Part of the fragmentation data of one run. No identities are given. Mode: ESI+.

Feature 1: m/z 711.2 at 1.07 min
{83.2, 5}
{283.1, 9}
{362.0, 6}
{364.1, 12}
{364.6, 6}
{367.1, 100}
{368.1, 24}
{369.1, 5}
{372.1, 4}
{527.1, 5}

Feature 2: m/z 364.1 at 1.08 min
{59.5, 18}
{167.0, 19}
{183.1, 24}
{192.0, 25}
{203.1, 21}
{205.1, 19}
{305.9, 21}
{307.9, 26}
{318.9, 19}
{364.1, 100}

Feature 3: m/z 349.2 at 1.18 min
{89.7, 11}
{136.1, 17}
{162.1, 10}
{166.1, 10}
{285.8, 10}
{295.8, 10}
{308.9, 11}
{310.3, 10}
{347.1, 10}
{349.2, 100}

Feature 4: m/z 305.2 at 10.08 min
{136.9, 7}
{159.1, 8}
{180.0, 7}
{191.9, 7}
{262.9, 10}
{263.9, 10}
{264.8, 7}
{282.9, 6}
{288.2, 7}
{305.2, 100}

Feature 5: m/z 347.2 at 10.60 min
{156.2, 4}
{184.2, 5}
{187.3, 3}
{210.9, 3}
{229.1, 4}
{270.4, 3}
{279.2, 3}
{288.0, 4}
{306.1, 4}
{347.2, 100}

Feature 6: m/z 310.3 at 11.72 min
{108.0, 8}
{121.1, 9}
{132.4, 7}
{164.5, 7}
{177.0, 8}
{225.9, 9}
{277.9, 7}
{291.0, 7}
{296.1, 7}
{310.3, 100}

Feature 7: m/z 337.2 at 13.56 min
{166.1, 7}
{180.1, 7}
{199.0, 6}
{224.1, 6}
{236.1, 13}
{239.2, 31}
{254.1, 7}
{257.2, 6}
{299.1, 12}
{337.2, 100}

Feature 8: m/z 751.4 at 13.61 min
{227.7, 5}
{337.0, 5}
{337.2, 100}
{338.2, 25}
{339.1, 5}
{339.2, 5}
{380.1, 5}
{437.2, 33}
{438.2, 13}
{449.8, 5}

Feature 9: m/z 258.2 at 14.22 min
{98.8, 63}
{122.2, 60}
{187.9, 59}
{218.6, 56}
{220.2, 64}
{225.5, 65}
{234.9, 58}
{248.5, 67}
{258.1, 59}
{258.2, 100}

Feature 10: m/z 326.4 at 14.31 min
{174.8, 8}
{187.2, 7}
{221.6, 7}
{243.9, 8}
{250.9, 8}
{251.9, 8}
{278.1, 8}
{285.3, 8}
{285.3, 14}
{326.4, 100}

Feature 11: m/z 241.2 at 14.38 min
{52.1, 8}
{95.2, 8}
{105.0, 8}
{140.3, 8}
{142.5, 8}
{171.0, 7}
{201.0, 8}
{203.0, 7}
{235.0, 7}
{241.2, 100}

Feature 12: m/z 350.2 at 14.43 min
{258.5, 65}
{261.5, 59}
{274.1, 62}
{307.3, 68}
{311.3, 68}
{329.3, 77}
{347.1, 79}
{350.2, 100}
{350.3, 96}
{350.3, 72}

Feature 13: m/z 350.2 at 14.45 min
{177.8, 27}
{179.1, 30}
{196.2, 25}
{200.3, 25}
{213.1, 25}
{250.6, 30}
{257.9, 24}
{337.5, 24}
{350.2, 100}
{350.3, 36}

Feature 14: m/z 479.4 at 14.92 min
{144.5, 7}
{315.2, 7}
{320.2, 7}
{339.2, 7}
{421.4, 20}
{461.4, 26}
{462.4, 17}
{476.6, 7}
{477.4, 15}
{479.4, 100}

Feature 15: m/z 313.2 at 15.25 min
{176.9, 8}
{182.0, 8}
{189.0, 8}
{204.0, 8}
{216.2, 8}
{250.9, 7}
{299.9, 7}
{310.2, 9}
{313.2, 100}
{313.4, 8}

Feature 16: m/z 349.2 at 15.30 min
{55.3, 6}
{89.0, 7}
{105.3, 7}
{160.8, 7}
{191.5, 8}
{211.1, 8}
{283.9, 6}
{346.3, 7}
{349.2, 100}
{349.3, 9}

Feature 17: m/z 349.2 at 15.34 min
{126.9, 6}
{188.8, 7}
{205.2, 8}
{249.2, 6}
{283.2, 6}
{327.3, 6}
{342.4, 9}
{342.7, 8}
{349.1, 8}
{349.2, 100}

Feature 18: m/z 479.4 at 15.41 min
{62.9, 4}
{321.3, 12}
{322.3, 5}
{333.0, 4}
{421.4, 14}
{422.4, 5}
{461.4, 30}
{462.4, 8}
{479.1, 6}
{479.4, 100}

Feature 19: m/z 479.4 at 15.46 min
{130.0, 6}
{170.4, 6}
{225.1, 9}
{321.3, 15}
{322.3, 6}
{419.0, 6}
{421.4, 20}
{461.4, 25}
{462.4, 21}
{479.4, 100}

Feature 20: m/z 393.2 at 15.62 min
{138.0, 8}
{187.2, 8}
{196.7, 8}
{237.1, 9}
{246.4, 9}
{330.5, 8}
{362.5, 9}
{368.2, 11}
{393.2, 100}
{393.3, 12}

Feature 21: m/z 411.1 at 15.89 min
{123.1, 4}
{131.1, 3}
{149.0, 3}
{164.0, 3}
{177.1, 3}
{196.7, 3}
{263.9, 4}
{295.3, 3}
{406.1, 3}
{411.1, 100}

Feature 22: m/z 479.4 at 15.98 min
{225.1, 18}
{226.1, 12}
{267.1, 10}
{319.3, 9}
{321.3, 12}
{421.4, 19}
{422.4, 10}
{461.4, 70}
{462.4, 26}
{479.4, 100}

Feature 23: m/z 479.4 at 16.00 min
{157.0, 9}
{225.1, 14}
{226.1, 22}
{316.8, 10}
{321.3, 13}
{421.4, 26}
{422.4, 13}
{461.4, 49}
{462.4, 39}
{479.4, 100}

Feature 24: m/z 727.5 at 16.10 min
{301.1, 9}
{393.1, 8}
{560.8, 7}
{617.6, 10}
{641.4, 9}
{685.4, 11}
{686.4, 8}
{725.5, 7}
{725.7, 7}
{727.5, 100}

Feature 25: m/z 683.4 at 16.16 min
{129.0, 7}
{144.8, 5}
{210.1, 6}
{337.1, 6}
{356.0, 5}
{406.3, 7}
{444.3, 6}
{678.2, 5}
{681.0, 6}
{683.4, 100}

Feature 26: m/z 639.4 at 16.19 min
{226.9, 7}
{282.3, 4}
{287.1, 4}
{430.9, 6}
{541.2, 4}
{547.2, 4}
{567.3, 5}
{597.0, 5}
{637.6, 5}
{639.4, 100}

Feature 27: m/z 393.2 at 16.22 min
{211.0, 7}
{323.7, 8}
{329.3, 8}
{337.2, 8}
{366.9, 7}
{371.7, 9}
{378.2, 8}
{385.2, 7}
{391.2, 7}
{393.2, 100}

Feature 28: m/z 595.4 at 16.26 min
{61.1, 5}
{136.1, 6}
{149.0, 5}
{232.1, 7}
{331.2, 4}
{340.4, 5}
{497.5, 5}
{554.5, 5}
{595.3, 5}
{595.4, 100}

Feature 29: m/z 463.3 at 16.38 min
{186.1, 6}
{199.1, 12}
{283.1, 6}
{337.2, 12}
{389.5, 6}
{392.2, 6}
{393.2, 10}
{445.3, 6}
{446.4, 6}
{463.3, 100}

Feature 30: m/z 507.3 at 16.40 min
{72.5, 12}
{116.2, 6}
{156.1, 11}
{207.1, 6}
{332.9, 6}
{363.1, 7}
{381.2, 8}
{421.2, 5}
{507.2, 6}
{507.3, 100}

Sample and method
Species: Peltigera hymenina (lichen)
Mass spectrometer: maXis
Study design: Surface scrapes from 110 spots of a single Peltigera lichen piece were extracted and analysed by LC-MS/MS to map small molecules and assign them to the microbial producers. The runs are spatial samples of one specimen, with no treatment groups.
Method: UHPLC C18, Maxis Q-TOF, positive ESI
Material: lichen surface scrape
Extract: 50:50 acetonitrile/water
Study: Peltigera sp Lichen Average Surface Scrape
